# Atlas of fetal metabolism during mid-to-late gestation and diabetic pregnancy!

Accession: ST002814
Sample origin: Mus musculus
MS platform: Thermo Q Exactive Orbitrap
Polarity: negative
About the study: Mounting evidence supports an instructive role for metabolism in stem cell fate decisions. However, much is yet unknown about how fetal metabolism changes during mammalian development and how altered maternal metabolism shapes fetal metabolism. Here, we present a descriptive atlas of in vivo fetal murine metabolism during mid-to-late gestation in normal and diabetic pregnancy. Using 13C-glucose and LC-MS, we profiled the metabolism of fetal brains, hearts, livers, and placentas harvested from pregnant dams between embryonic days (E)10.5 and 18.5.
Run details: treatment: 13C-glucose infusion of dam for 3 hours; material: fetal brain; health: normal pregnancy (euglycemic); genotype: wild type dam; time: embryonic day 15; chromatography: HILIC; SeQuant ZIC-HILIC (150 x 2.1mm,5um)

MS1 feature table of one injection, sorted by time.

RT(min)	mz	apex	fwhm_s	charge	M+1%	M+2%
5.25	155.0448	1.0e5	28	-	-	-
5.25	198.9595	9.4e4	16	-	-	-
5.25	344.0746	6.7e4	16	-	-	-
5.25	124.9744	4.9e4	19	-	-	-
5.25	346.0902	4.7e4	19	-	-	-
5.25	299.0071	3.7e4	19	-	-	-
5.25	180.0323	3.6e4	25	-	-	-
5.25	203.0518	3.6e4	19	-	-	-
5.25	182.9964	3.2e4	148	-	-	-
5.25	125.9895	3.0e4	15	-	-	-
5.25	447.0904	2.3e4	13	-	-	-
5.25	348.0963	2.1e4	13	-	-	-
5.25	316.0335	2.1e4	15	-	-	-
5.25	318.9956	1.7e4	34	-	-	-
5.25	636.1957	1.6e4	16	-	-	-
5.30	199.1116	1.9e5	22	-	-	-
5.30	315.0021	1.8e5	22	-	-	-
5.30	389.0841	1.4e5	19	-	-	-
5.30	183.0294	1.0e5	38	-	-	-
5.30	325.0351	9.7e4	22	-	-	-
5.30	373.0533	7.9e4	25	-	-	-
5.30	182.9553	7.5e4	47	-	-	-
5.30	80.9729	7.0e4	19	-	-	-
5.30	199.0243	6.9e4	25	-	-	-
5.30	420.1268	6.6e4	31	-	-	-
5.30	450.9791	6.3e4	31	-	-	-
5.30	403.1112	5.9e4	19	-	-	-
5.30	222.0972	5.6e4	38	-	-	-
5.30	347.0171	4.9e4	19	-	-	-
5.30	199.0759	4.6e4	22	-	-	-
5.30	199.0517	3.8e4	22	-	-	-
5.30	199.0176	2.9e4	25	-	-	-
5.30	124.9538	2.7e4	22	-	-	-
5.30	199.0579	2.5e4	22	-	-	-
5.30	182.9985	2.1e4	44	-	-	-
5.30	127.0751	2.1e4	72	-	-	-
5.30	182.9770	2.0e4	88	-	-	-
5.30	437.1682	1.8e4	16	-	-	-
5.30	264.0873	1.5e4	22	-	-	-
5.30	158.1256	1.4e4	63	-	-	-
5.30	156.1016	1.3e4	25	-	-	-
5.36	390.0795	1.6e5	31	1	20	11
5.36	259.1293	1.1e5	31	-	-	-
5.36	380.9879	9.4e4	35	-	-	-
5.36	182.9879	8.9e4	51	-	-	-
5.36	407.0676	7.4e4	16	-	-	-
5.36	225.0331	7.2e4	31	-	-	-
5.36	302.0144	5.5e4	28	-	-	-
5.36	293.1138	4.7e4	28	-	-	-
5.36	422.1426	4.5e4	19	-	-	-
5.36	632.1511	4.0e4	19	-	-	-
5.36	503.0551	3.4e4	19	-	-	-
5.36	404.1665	3.4e4	37	-	-	-
5.36	254.9945	2.8e4	25	-	-	-
5.36	121.0493	2.6e4	28	-	-	-
5.36	175.0599	2.5e4	41	-	-	-
5.36	105.0543	2.2e4	132	-	-	-
5.36	127.0387	2.1e4	66	-	-	-
5.36	441.0827	2.1e4	16	-	-	-
5.36	130.9298	1.5e4	54	-	-	-
5.41	199.0670	2.0e5	31	-	-	-
5.41	199.0289	1.4e5	25	-	-	-
5.41	192.0322	1.3e5	54	1	14	-
5.41	265.0090	6.7e4	35	-	-	-
5.41	363.1053	6.1e4	22	-	-	-
5.41	621.1087	5.4e4	19	-	-	-
5.41	399.0501	5.2e4	22	-	-	-
5.41	442.1221	4.2e4	22	-	-	-
5.41	610.1688	4.1e4	22	-	-	-
5.41	393.1161	3.9e4	28	-	-	-
5.41	379.0147	3.1e4	54	-	-	-
5.41	96.0077	2.9e4	145	-	-	-
5.41	429.0491	2.9e4	19	-	-	-
5.41	199.0215	2.8e4	25	-	-	-
5.41	411.0301	2.8e4	28	-	-	-
5.41	409.0744	2.7e4	19	-	-	-
5.41	381.0667	2.6e4	25	-	-	-
5.41	78.9572	2.6e4	32	-	-	-
5.41	437.0380	2.3e4	13	-	-	-
5.41	210.0796	2.3e4	272	-	-	-
5.41	643.0897	2.0e4	19	-	-	-
5.41	318.0210	2.0e4	22	-	-	-
5.41	230.9855	1.9e4	38	-	-	-
5.41	324.9926	1.7e4	19	-	-	-
5.46	157.0241	1.7e5	32	-	-	-
5.46	381.0302	1.6e5	54	1	14	-
5.46	146.0808	1.3e5	28	-	-	-
5.46	199.0039	1.3e5	22	-	-	-
5.46	182.9548	8.0e4	57	-	-	-
5.46	191.0900	7.2e4	25	-	-	-
5.46	158.0275	6.8e4	32	-	-	-
5.46	113.0342	4.5e4	32	-	-	-
5.46	388.0806	4.5e4	35	-	-	-
5.46	413.0457	4.3e4	19	-	-	-
5.46	369.0599	4.1e4	28	-	-	-
5.46	363.0740	4.1e4	16	-	-	-
5.46	159.0313	3.7e4	29	-	-	-
5.46	443.0457	3.7e4	25	-	-	-
5.46	110.0345	3.6e4	22	-	-	-
5.46	129.0125	3.6e4	19	-	-	-
